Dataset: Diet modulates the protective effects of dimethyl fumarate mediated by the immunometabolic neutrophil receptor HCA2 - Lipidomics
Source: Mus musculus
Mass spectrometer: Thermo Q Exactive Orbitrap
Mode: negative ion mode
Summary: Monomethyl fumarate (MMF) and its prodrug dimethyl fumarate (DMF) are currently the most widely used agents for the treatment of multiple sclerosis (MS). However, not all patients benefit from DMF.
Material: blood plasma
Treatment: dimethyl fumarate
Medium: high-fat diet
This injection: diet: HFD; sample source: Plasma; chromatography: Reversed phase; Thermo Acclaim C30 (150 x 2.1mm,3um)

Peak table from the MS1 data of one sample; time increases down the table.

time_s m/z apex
1257 1054.782 4.4e4
1257 920.810 4.4e4
1257 1132.798 4.1e4
1257 742.488 4.1e4
1257 644.902 4.1e4
1257 570.838 4.0e4
1257 676.397 3.8e4
1257 772.805 3.6e4
1260 1109.922 9.7e4
1260 1006.882 8.5e4
1263 944.865 6.1e4
1266 325.185 1.8e5
1266 1191.924 9.0e4
1266 1259.911 4.8e4
1266 1458.036 4.0e4
1266 409.311 3.9e4
1268 1123.936 4.5e5
1268 1418.101 9.7e4
1271 932.866 2.8e5
1271 958.881 2.5e5
1271 1097.920 1.3e5
1271 527.447 3.7e4
1274 717.583 1.2e5
1274 494.911 4.3e4
1279 946.881 4.3e4
1281 649.651 4.7e4
1284 724.873 6.3e4
1284 429.151 5.1e4
1284 378.153 4.9e4
1284 670.901 4.8e4
1284 497.139 4.8e4
1284 578.869 4.6e4
1284 663.667 3.6e4
1287 1486.163 2.9e5
1287 960.896 1.1e5
1287 1554.150 4.8e4
1292 366.869 3.8e4
1300 677.682 5.0e4
1300 352.854 4.5e4
1300 1126.956 4.4e4
1303 1554.228 2.3e5
1303 1053.887 8.1e4
1303 429.151 6.1e4
1303 686.426 4.9e4
1303 676.397 4.8e4
1303 438.099 3.7e4
1305 520.911 7.2e5
1305 656.887 6.4e5
1305 724.874 4.5e5
1305 602.914 4.2e5
1305 792.862 3.1e5
1305 670.903 2.8e5
1305 534.927 2.8e5
1305 578.870 2.5e5
1305 646.858 2.3e5
1305 738.890 2.3e5
1305 714.846 2.0e5
1305 860.850 1.9e5
1305 806.878 1.8e5
1305 510.882 1.8e5
1305 782.833 1.4e5
1305 874.866 1.1e5
1305 384.936 1.1e5
1305 928.836 1.1e5
1305 605.889 1.0e5
1305 660.874 9.9e4
1305 316.948 9.8e4
1305 565.126 9.0e4
1305 592.886 8.9e4
1305 728.861 8.9e4
1305 580.867 8.5e4
1305 378.154 8.4e4
1305 497.139 7.9e4
1305 942.853 7.9e4
1305 648.855 7.8e4
1305 996.825 7.8e4
1305 850.821 7.8e4
1305 537.901 7.7e4
1305 632.925 7.4e4
1305 633.114 7.4e4
1305 616.930 7.4e4
1305 796.849 7.0e4
1305 701.102 7.0e4
1305 630.887 6.9e4
1305 716.843 6.7e4
1305 524.898 6.6e4
1305 918.809 6.6e4
1305 512.879 6.4e4
1305 564.937 6.2e4
1305 698.875 6.1e4
1305 752.905 5.9e4
1305 684.918 5.9e4
1305 700.913 5.4e4
1305 864.837 5.2e4
1305 1010.841 5.2e4
1305 766.862 5.2e4
1305 442.895 4.8e4
1305 636.830 4.6e4
1305 496.950 4.6e4
1305 784.830 4.5e4
1305 548.942 4.4e4
1305 986.796 4.2e4
1305 1622.216 4.2e4
1305 820.893 4.2e4
1305 568.841 4.1e4
1305 1064.813 4.1e4
1305 932.826 4.0e4
1305 351.135 4.0e4
1305 658.395 4.0e4
1305 788.522 3.9e4
1305 638.825 3.8e4
1305 704.428 3.8e4
1305 732.460 3.7e4
1305 1078.828 3.7e4
1322 326.188 3.8e4
1325 510.883 1.9e5
1325 592.886 1.1e5
1325 616.930 9.3e4
1325 315.042 9.1e4
1325 633.115 8.4e4
1325 632.926 8.0e4
1325 497.139 7.8e4
1325 524.898 6.8e4
1325 429.152 6.1e4
1325 636.831 5.8e4
1325 548.943 5.8e4
1325 378.154 5.5e4
1325 442.895 4.9e4
1328 578.870 3.0e5
1328 646.858 2.8e5
1328 796.850 1.5e5
1328 728.862 1.3e5
1328 605.890 1.3e5
1328 660.874 1.2e5
1328 673.877 1.1e5
1328 716.844 1.0e5
1328 537.902 1.0e5
1328 741.865 9.7e4
1328 809.853 9.1e4
1328 565.127 8.3e4
1328 698.875 7.6e4
1328 852.819 7.5e4
1328 877.841 7.4e4
1328 701.103 7.0e4
1328 564.938 7.0e4
1328 630.888 6.8e4
1328 704.818 6.7e4
1328 700.914 6.4e4
1328 905.066 6.3e4
1328 768.902 5.7e4
1328 988.793 5.6e4
1328 619.906 5.5e4
1328 973.054 5.5e4
1328 772.807 5.1e4
1328 568.842 5.0e4
1328 496.951 4.9e4
1328 840.795 4.8e4
1328 706.816 4.7e4
1328 662.872 4.7e4
1328 782.915 4.6e4
1328 731.836 4.5e4
1328 712.892 4.1e4
1328 946.840 4.0e4
1328 646.942 3.8e4
1328 824.820 3.7e4
1331 837.078 7.6e4
1331 836.890 4.5e4
1331 1056.780 3.9e4
1337 834.850 6.7e4
1337 769.090 6.6e4
1337 850.904 5.8e4
1337 690.883 5.3e4
1337 780.880 4.7e4
1339 714.846 2.7e5
1339 782.834 2.5e5
1339 850.821 1.8e5
1339 918.809 1.5e5
1339 986.796 1.3e5
1339 316.948 1.2e5
1339 864.838 1.2e5
1339 932.825 1.1e5
1339 784.831 8.7e4
1339 1054.782 8.6e4
1339 793.869 8.5e4
1339 1000.812 8.3e4
1339 766.862 7.1e4
1339 861.857 6.9e4
1339 920.806 6.2e4
1339 902.840 5.9e4
1339 687.893 5.1e4
1339 826.858 5.0e4
1339 904.879 4.8e4
1339 970.828 4.6e4
1339 755.881 4.6e4
1339 918.892 4.5e4
1339 908.783 4.4e4
1339 823.870 4.3e4
1339 916.856 4.3e4
1339 891.860 3.9e4
1339 663.850 3.8e4
1339 798.847 3.8e4
1342 1068.798 6.8e4
1342 459.328 6.6e4
1342 945.827 5.7e4
1342 894.848 4.8e4
1342 848.867 4.8e4
1342 1041.042 3.9e4
1350 311.202 5.3e4
1352 732.462 5.6e4
1352 844.587 4.7e4
1392 976.851 3.7e4
1398 753.856 4.1e4
1407 648.367 1.0e5
1407 742.490 6.5e4
1407 840.875 4.1e4
1413 962.834 4.9e4
1413 697.889 4.1e4
1418 714.929 4.3e4
1420 758.870 6.9e4
1435 908.863 3.7e4
1439 638.337 3.7e4
1454 1204.774 4.7e4
1456 1066.807 3.6e4
1457 799.871 4.7e4
1462 1081.804 4.3e4
1463 1122.769 5.8e4
1463 862.849 4.0e4
1470 1192.989 4.8e4
1480 875.872 4.6e4
1484 929.845 6.0e4
1484 998.821 4.1e4
1486 1221.018 4.7e4
1486 1030.822 4.1e4
1488 1210.992 3.7e4
1491 1136.925 5.5e4
1493 794.864 4.9e4
1495 867.857 4.2e4
1501 1136.787 5.6e4
1518 1258.744 5.0e4
1519 1182.961 3.8e4
1526 1250.052 3.9e4
1541 1164.958 4.9e4
1541 1154.929 4.4e4
1541 1249.049 3.7e4
1545 901.851 4.7e4
1555 1133.800 4.3e4
1563 969.840 4.3e4
1563 1222.021 4.0e4
1568 1013.816 5.2e4
1584 1277.082 3.7e4
1585 1193.992 4.5e4
1587 1137.928 4.1e4
1595 634.889 5.5e4
1595 566.901 3.9e4
1612 787.847 3.8e4
1617 702.877 3.6e4
1641 1190.757 4.2e4
1642 833.864 4.4e4
1680 702.877 3.8e4
1692 649.369 9.0e4
1692 483.797 4.8e4
1711 959.844 4.2e4
1717 567.856 6.5e4
1731 793.839 3.8e4
1732 1065.814 4.3e4
1734 1011.844 4.3e4
1734 1165.957 4.3e4
1734 1326.731 3.6e4
1760 566.901 3.8e4
1775 793.839 4.3e4
1776 798.551 8.0e4
1776 700.443 6.6e4
1776 756.504 4.5e4
1776 842.785 3.8e4
1777 690.449 5.8e4
1777 694.400 5.3e4
1777 762.490 3.7e4
1780 1133.798 3.7e4
1818 1003.832 4.0e4
1821 743.492 6.5e4
1821 789.525 4.2e4
1821 701.481 3.9e4
1822 668.366 4.7e4
1822 679.397 4.7e4
1822 696.397 3.7e4
1841 728.509 7.4e4
1841 816.554 6.5e4
1861 659.397 7.9e4
1868 702.877 3.9e4
1904 567.856 6.3e4
1908 686.426 2.6e5
1908 704.428 1.9e5
1908 658.395 1.6e5
1908 648.366 1.6e5
1908 732.460 1.5e5
1908 742.489 1.5e5
1908 677.400 1.2e5
1908 438.098 1.0e5
1908 678.395 9.7e4
1908 700.478 8.4e4
1908 788.522 7.4e4
1908 428.070 6.2e4
1908 650.363 6.2e4
1908 771.523 6.1e4
1908 756.541 4.2e4
1920 1201.783 3.6e4
1936 1065.812 4.2e4
1950 676.397 2.5e5
1950 714.457 1.8e5
1950 666.368 7.6e4
1950 861.828 4.1e4
1951 760.491 1.0e5
1951 705.431 9.4e4
1951 826.583 5.4e4
1951 672.411 4.3e4
1952 1465.971 4.8e4
1952 1565.964 4.6e4
2013 765.875 5.1e4
2013 844.585 4.3e4
2013 929.820 3.9e4
2013 1472.736 3.9e4
2017 722.431 4.4e4
2021 978.760 3.7e4
2039 718.480 3.7e4
2041 1037.825 3.6e4
2055 1265.982 3.9e4
2057 1030.818 3.6e4
2113 585.866 9.8e4
2114 352.854 1.7e5
2114 571.850 1.5e5
2114 557.834 1.1e5
2114 657.867 5.5e4
2114 687.760 3.6e4
2115 793.840 4.5e4
2115 589.879 4.3e4
2115 507.876 4.2e4
2117 638.821 5.8e4
2118 854.614 4.2e4
2128 556.816 3.7e4
2134 366.869 1.2e5
2134 420.841 1.0e5
2134 500.785 9.1e4
2134 514.800 6.7e4
2134 366.906 6.5e4
2134 725.853 5.9e4
2134 674.725 5.1e4
2134 684.747 4.0e4
2162 770.520 9.8e4
2162 728.473 4.5e4
2162 638.337 4.5e4
2162 799.554 4.2e4
2164 687.429 1.2e5
2172 929.818 3.7e4
2177 434.857 7.1e4
2184 706.426 7.2e4
2184 672.446 6.2e4
2184 827.586 3.7e4
2185 581.871 3.8e4
2186 624.804 5.2e4
2186 553.840 4.0e4
2186 380.885 3.7e4
2188 643.852 7.5e4
2189 502.845 4.6e4
2193 670.731 5.4e4
2193 488.829 4.5e4
2197 570.833 4.5e4
2200 503.882 5.0e4
2202 928.836 7.9e5
2202 996.823 6.3e5
2202 602.914 5.8e5
2202 670.901 5.6e5
2202 738.889 5.4e5
2202 806.876 5.3e5
2202 1064.811 4.7e5
2202 1010.839 4.6e5
2202 1132.798 4.6e5
2202 874.864 4.2e5
2202 942.851 4.0e5
2202 1078.826 3.8e5
2202 1200.785 3.4e5
2202 1268.772 2.8e5
2202 1146.815 2.8e5
2202 1214.801 2.5e5
2202 962.829 2.3e5
2202 1336.759 2.2e5
2202 1282.789 2.1e5
2202 758.866 2.0e5
2202 1350.776 1.9e5
2202 894.842 1.9e5
2202 1105.811 1.9e5
2202 1003.832 1.9e5
2202 1404.745 1.8e5
2202 901.850 1.6e5
2202 765.874 1.5e5
2202 1540.718 1.5e5
2202 1037.826 1.5e5
2202 1418.766 1.5e5
2202 935.844 1.5e5
2202 1207.794 1.5e5
2202 1166.791 1.4e5
